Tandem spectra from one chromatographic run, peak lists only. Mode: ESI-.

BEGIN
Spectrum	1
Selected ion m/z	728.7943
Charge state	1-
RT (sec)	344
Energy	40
#m/e	INTENSITY %
72.946	3
73.970	3
75.980	2
78.959	3
96.970	4
175.881	3
179.982	3
201.072	38
202.079	99
202.978	5
203.087	100
318.872	4
END

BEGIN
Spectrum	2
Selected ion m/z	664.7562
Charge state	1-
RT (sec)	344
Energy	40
#m/e	INTENSITY %
57.931	3
135.013	2
191.168	3
201.071	52
202.079	99
202.103	5
203.087	100
225.818	3
254.903	3
272.849	3
334.804	8
345.827	3
352.816	6
468.805	6
END

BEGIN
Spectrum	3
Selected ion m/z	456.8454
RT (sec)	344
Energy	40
#m/e	INTENSITY %
78.959	26
90.931	3
96.970	23
181.905	3
191.818	3
198.919	11
201.072	50
202.079	93
202.978	5
203.087	100
216.930	3
230.259	3
300.867	8
318.878	7
358.826	5
402.816	7
420.826	3
END

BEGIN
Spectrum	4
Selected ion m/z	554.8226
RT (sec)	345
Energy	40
#m/e	INTENSITY %
78.959	20
96.969	15
107.007	3
198.920	3
201.072	48
201.093	5
202.079	100
203.087	94
216.928	3
219.083	4
278.858	3
285.803	3
300.868	3
358.826	11
376.837	3
402.814	5
420.822	8
438.838	7
END

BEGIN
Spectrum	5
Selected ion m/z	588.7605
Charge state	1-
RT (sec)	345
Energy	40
#m/e	INTENSITY %
78.959	6
96.970	4
201.071	49
201.093	5
202.079	94
203.087	100
219.083	4
233.854	5
335.804	9
375.795	15
391.058	3
437.753	7
455.761	15
473.771	8
END

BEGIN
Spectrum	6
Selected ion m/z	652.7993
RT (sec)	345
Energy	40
#m/e	INTENSITY %
64.929	3
65.909	3
78.959	6
96.970	8
113.841	3
143.883	3
153.042	2
198.917	3
201.071	46
202.079	91
202.103	4
203.087	100
411.075	3
420.823	3
438.837	3
456.848	6
500.562	3
578.343	2
END

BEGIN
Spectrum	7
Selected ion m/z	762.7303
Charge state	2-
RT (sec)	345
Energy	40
#m/e	INTENSITY %
92.700	3
96.970	4
179.695	3
201.071	56
202.079	96
203.087	100
334.808	4
352.811	4
468.800	5
474.238	3
597.428	3
941.305	4
1368.563	3
END

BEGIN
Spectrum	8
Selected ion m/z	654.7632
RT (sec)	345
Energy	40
#m/e	INTENSITY %
78.959	4
96.971	3
201.072	46
202.079	96
203.052	5
203.061	4
203.087	100
388.655	3
446.293	3
458.811	5
605.079	3
END

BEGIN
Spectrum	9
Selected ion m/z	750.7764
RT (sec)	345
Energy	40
#m/e	INTENSITY %
78.959	4
96.970	6
150.925	3
201.071	58
202.079	100
202.978	4
203.087	94
456.846	4
550.640	3
660.918	3
END

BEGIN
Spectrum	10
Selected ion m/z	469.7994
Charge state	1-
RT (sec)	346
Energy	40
#m/e	INTENSITY %
201.071	48
202.079	100
203.087	97
233.853	70
251.864	8
273.847	7
295.811	5
313.821	6
335.802	69
347.113	3
353.813	84
353.867	5
371.821	15
415.768	9
433.780	5
END

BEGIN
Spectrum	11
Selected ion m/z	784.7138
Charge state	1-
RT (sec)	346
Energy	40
#m/e	INTENSITY %
78.884	3
78.959	4
201.071	55
202.079	93
203.087	100
220.170	3
279.998	3
374.795	9
490.781	6
END

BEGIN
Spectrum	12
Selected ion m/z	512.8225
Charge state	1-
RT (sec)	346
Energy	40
#m/e	INTENSITY %
174.844	3
201.071	48
202.079	94
202.977	4
203.029	3
203.052	3
203.087	100
280.848	10
298.860	19
316.871	16
414.846	7
446.539	3
END

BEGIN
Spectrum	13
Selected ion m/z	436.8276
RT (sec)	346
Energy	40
#m/e	INTENSITY %
58.892	3
78.959	10
96.970	3
196.895	3
201.071	45
202.079	94
203.087	100
218.893	8
236.903	38
320.840	43
338.852	30
356.864	4
411.211	4
END

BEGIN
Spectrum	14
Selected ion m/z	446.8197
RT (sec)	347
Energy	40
#m/e	INTENSITY %
62.072	3
78.959	7
114.060	3
153.933	3
184.198	3
201.072	48
202.079	80
203.087	100
232.856	22
243.277	3
250.867	53
294.813	8
312.823	20
330.832	20
348.845	18
END

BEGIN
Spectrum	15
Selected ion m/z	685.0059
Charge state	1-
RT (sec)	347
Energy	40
#m/e	INTENSITY %
78.959	69
96.970	24
138.981	5
158.925	6
180.908	7
198.919	12
201.072	35
202.079	71
203.087	73
211.003	8
240.928	11
241.013	11
312.951	9
323.029	19
360.972	7
424.976	6
565.050	8
587.030	100
END

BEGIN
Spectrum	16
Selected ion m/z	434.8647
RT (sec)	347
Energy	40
#m/e	INTENSITY %
78.959	32
96.970	56
180.907	3
182.108	3
196.896	6
198.920	18
201.046	4
201.071	52
202.056	3
202.079	99
203.087	100
216.929	9
300.867	25
318.832	4
318.876	28
336.828	12
336.883	5
398.834	4
END

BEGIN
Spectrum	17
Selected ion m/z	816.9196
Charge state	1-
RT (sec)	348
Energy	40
#m/e	INTENSITY %
78.959	4
198.994	3
201.072	50
202.059	2
202.079	93
203.087	100
233.854	10
251.864	4
275.865	8
459.918	15
557.896	4
572.606	3
621.967	36
758.972	3
END

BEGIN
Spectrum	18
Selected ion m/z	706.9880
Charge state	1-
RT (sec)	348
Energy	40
#m/e	INTENSITY %
71.898	4
78.959	47
96.970	12
140.036	4
198.918	9
201.071	55
202.079	100
203.087	97
240.928	6
241.012	7
262.910	5
312.949	4
323.029	19
360.973	6
587.028	20
609.013	9
688.975	4
706.991	12
END

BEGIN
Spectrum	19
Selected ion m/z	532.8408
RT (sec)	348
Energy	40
#m/e	INTENSITY %
78.959	7
96.970	13
115.119	3
201.071	51
202.079	96
203.087	100
291.809	3
318.876	4
336.888	6
456.104	3
END

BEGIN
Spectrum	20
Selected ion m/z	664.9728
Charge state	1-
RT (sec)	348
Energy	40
#m/e	INTENSITY %
78.959	22
96.970	3
111.020	4
158.925	9
180.900	6
196.895	33
201.071	43
202.056	6
202.079	96
202.975	4
203.087	100
242.856	15
244.869	4
388.947	4
402.996	14
468.915	5
502.920	4
628.956	4
END

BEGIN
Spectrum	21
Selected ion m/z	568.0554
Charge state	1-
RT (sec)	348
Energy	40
#m/e	INTENSITY %
78.959	36
80.964	5
96.970	15
158.926	6
162.197	4
201.071	40
202.079	99
202.103	5
203.087	100
233.853	5
323.030	4
324.031	7
325.034	5
326.037	10
335.803	5
353.809	4
371.821	4
568.057	12
END

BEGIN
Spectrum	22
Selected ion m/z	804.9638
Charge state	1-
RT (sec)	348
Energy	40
#m/e	INTENSITY %
77.042	3
78.959	11
96.970	4
201.071	49
202.079	86
202.978	3
203.087	100
334.707	3
706.986	9
747.523	3
787.684	3
END

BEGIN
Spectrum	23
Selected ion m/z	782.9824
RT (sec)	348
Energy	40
#m/e	INTENSITY %
78.959	4
201.072	51
202.079	87
203.087	100
313.697	3
356.411	3
363.892	3
END

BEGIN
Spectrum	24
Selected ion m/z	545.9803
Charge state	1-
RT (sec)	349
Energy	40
#m/e	INTENSITY %
78.959	13
96.970	2
134.047	3
158.926	4
201.071	46
202.079	96
202.979	3
203.087	100
219.081	2
346.055	2
426.022	4
448.006	6
END

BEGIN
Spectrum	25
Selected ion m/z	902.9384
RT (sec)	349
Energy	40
#m/e	INTENSITY %
96.970	2
201.071	48
202.079	98
202.978	4
203.087	100
219.083	4
END

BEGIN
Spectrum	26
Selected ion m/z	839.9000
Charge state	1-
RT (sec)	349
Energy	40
#m/e	INTENSITY %
201.072	51
202.079	100
202.978	3
203.087	95
219.081	3
END

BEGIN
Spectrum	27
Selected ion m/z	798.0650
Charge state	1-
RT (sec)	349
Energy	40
#m/e	INTENSITY %
78.959	10
96.970	4
201.030	2
201.071	52
202.079	94
203.087	100
323.030	4
565.051	7
END

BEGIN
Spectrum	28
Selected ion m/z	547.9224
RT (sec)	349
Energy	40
#m/e	INTENSITY %
78.959	12
96.970	5
201.071	56
202.079	93
203.087	100
219.082	4
300.865	5
318.877	9
END

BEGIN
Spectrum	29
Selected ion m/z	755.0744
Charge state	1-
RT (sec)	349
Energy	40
#m/e	INTENSITY %
78.959	9
134.047	2
158.926	5
201.071	59
202.079	88
202.977	2
203.087	100
219.082	3
408.013	5
755.066	3
END

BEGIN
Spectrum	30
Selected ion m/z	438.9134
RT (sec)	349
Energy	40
#m/e	INTENSITY %
78.959	9
96.970	3
164.906	4
178.885	4
179.892	3
196.895	14
201.072	55
202.079	99
203.087	100
219.081	3
243.865	2
END

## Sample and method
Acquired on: Thermo Orbitrap Exploris 120
Sample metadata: run type: pooled QC; chromatography: HILIC; Atlantis Premier BEH Z-HILIC Column (2.1 × 100 mm, 1.7 μm); material: Colon
Project: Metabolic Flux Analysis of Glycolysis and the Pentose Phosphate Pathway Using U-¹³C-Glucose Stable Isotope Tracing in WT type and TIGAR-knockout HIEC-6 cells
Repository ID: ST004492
